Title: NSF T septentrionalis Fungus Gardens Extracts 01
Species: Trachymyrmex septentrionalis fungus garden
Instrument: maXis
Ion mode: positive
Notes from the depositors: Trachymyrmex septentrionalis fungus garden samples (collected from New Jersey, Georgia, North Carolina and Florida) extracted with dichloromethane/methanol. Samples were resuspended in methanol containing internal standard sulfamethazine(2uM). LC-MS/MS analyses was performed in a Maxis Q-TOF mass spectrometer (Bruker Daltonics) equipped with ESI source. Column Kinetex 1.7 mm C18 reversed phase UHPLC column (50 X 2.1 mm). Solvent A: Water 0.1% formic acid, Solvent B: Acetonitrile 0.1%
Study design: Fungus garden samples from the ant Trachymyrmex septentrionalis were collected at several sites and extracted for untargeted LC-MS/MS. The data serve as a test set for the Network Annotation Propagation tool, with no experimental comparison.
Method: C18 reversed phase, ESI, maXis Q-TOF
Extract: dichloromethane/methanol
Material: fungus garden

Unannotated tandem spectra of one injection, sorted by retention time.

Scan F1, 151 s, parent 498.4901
496.149:694 465.861:406 461.157:410 453.949:763 416.177:476 415.049:384 413.258:380 399.061:510 395.999:428 392.902:388 387.975:419 386.474:999 381.028:397 377.975:419 371.063:480 362.770:406 343.970:414 340.995:707 339.226:445 338.972:441 319.240:406 312.984:406 312.101:414 283.046:476 251.045:401 212.016:423 211.080:423 204.980:497

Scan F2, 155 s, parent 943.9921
943.993:999 940.990:46 903.040:43 901.994:60 829.958:29 807.997:41 789.991:27 739.444:33 700.268:41 697.938:41 683.239:28 679.900:35 658.030:39 654.946:28 650.798:27 641.002:28 556.422:28 522.805:34 480.480:163 451.982:55 451.485:68 442.490:54 440.938:46 425.988:53 395.478:74 381.087:49 375.433:55 186.031:38

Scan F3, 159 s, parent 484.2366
437.192:88 427.234:67 399.068:73 396.080:48 395.011:108 364.910:95 356.922:104 337.156:85 331.989:81 323.048:104 301.069:148 281.945:119 280.107:99 279.093:999 241.022:103 207.150:72 207.105:53 206.154:587 205.976:63 204.056:153 186.033:129

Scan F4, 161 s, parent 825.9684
825.967:999 822.041:72 821.999:75 814.374:34 747.089:36 713.955:37 697.689:43 693.969:57 680.887:37 665.002:36 628.828:36 616.921:46 608.393:60 598.966:41 590.548:45 584.624:43 563.591:44 547.909:67 546.264:38 533.844:41 481.277:48 469.124:81 462.930:41 438.974:69 429.094:44 424.020:44 415.066:47 368.151:65

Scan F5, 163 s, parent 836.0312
836.032:999 808.999:104 808.357:162 807.997:644 699.956:94 698.072:83 690.718:93 660.123:117 612.055:108 566.964:104 563.976:83 563.214:108 556.734:151 549.995:138 548.988:189 536.798:106 511.054:196 509.876:172 499.885:91 494.872:100 476.922:94 453.408:168 445.939:102 413.261:96 411.242:121 391.071:117 256.043:200 228.014:104

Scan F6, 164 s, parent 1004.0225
985.604:112 945.592:200 945.008:298 943.990:999 922.005:269 902.041:93 888.875:147 881.963:88 860.927:115 854.971:98 840.472:112 829.981:124 812.691:110 795.127:86 770.847:90 768.037:108 764.708:107 717.410:100 713.035:188 689.021:85 634.812:88 619.977:174 614.482:112 553.875:100 474.045:100 472.052:85 407.979:193 271.117:137

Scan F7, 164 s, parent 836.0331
836.026:924 809.006:385 808.388:117 808.205:93 808.003:999 735.262:177 702.930:81 684.858:117 684.425:107 673.296:97 642.820:80 623.064:93 619.956:96 617.237:103 599.980:101 583.984:203 579.973:100 574.854:80 572.833:80 551.912:94 546.055:80 538.080:96 526.753:130 461.900:107 400.020:162 375.935:91 301.063:93 277.927:142

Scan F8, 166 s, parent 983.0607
943.985:117 926.987:58 924.023:72 923.025:272 922.614:106 922.009:999 919.383:65 885.731:71 867.711:58 823.713:84 807.776:106 799.769:82 792.131:62 776.685:69 765.529:83 764.311:79 701.781:72 689.911:88 678.808:72 643.879:102 625.943:76 568.818:117 553.978:77 514.023:107 480.989:98 355.165:77 255.138:103 216.056:72

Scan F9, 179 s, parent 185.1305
183.080:271 182.103:276 182.071:999 181.060:447 180.089:285 179.083:924 178.076:343 169.101:357

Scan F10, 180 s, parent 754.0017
714.952:131 713.952:269 713.905:50 712.962:330 711.960:999 709.040:56 679.045:64 676.983:68 669.856:72 608.040:95 579.948:59 569.194:61 559.967:91 559.106:103 557.815:54 542.159:96 540.024:78 522.831:103 507.128:165 502.875:53 455.015:64 451.899:111 450.010:83 443.821:56 431.985:72 406.798:43 373.985:84 341.010:89

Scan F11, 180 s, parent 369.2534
325.200:45 324.195:292 314.937:22 297.029:26 271.152:42 270.151:314 226.099:109 225.091:999 210.071:26 207.082:27 198.099:86 197.095:437 182.071:37 179.088:36 169.101:26

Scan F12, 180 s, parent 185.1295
183.076:348 182.074:999 181.063:533 179.084:383 178.079:316 177.066:179 176.112:41 176.056:100 169.101:117 163.051:106
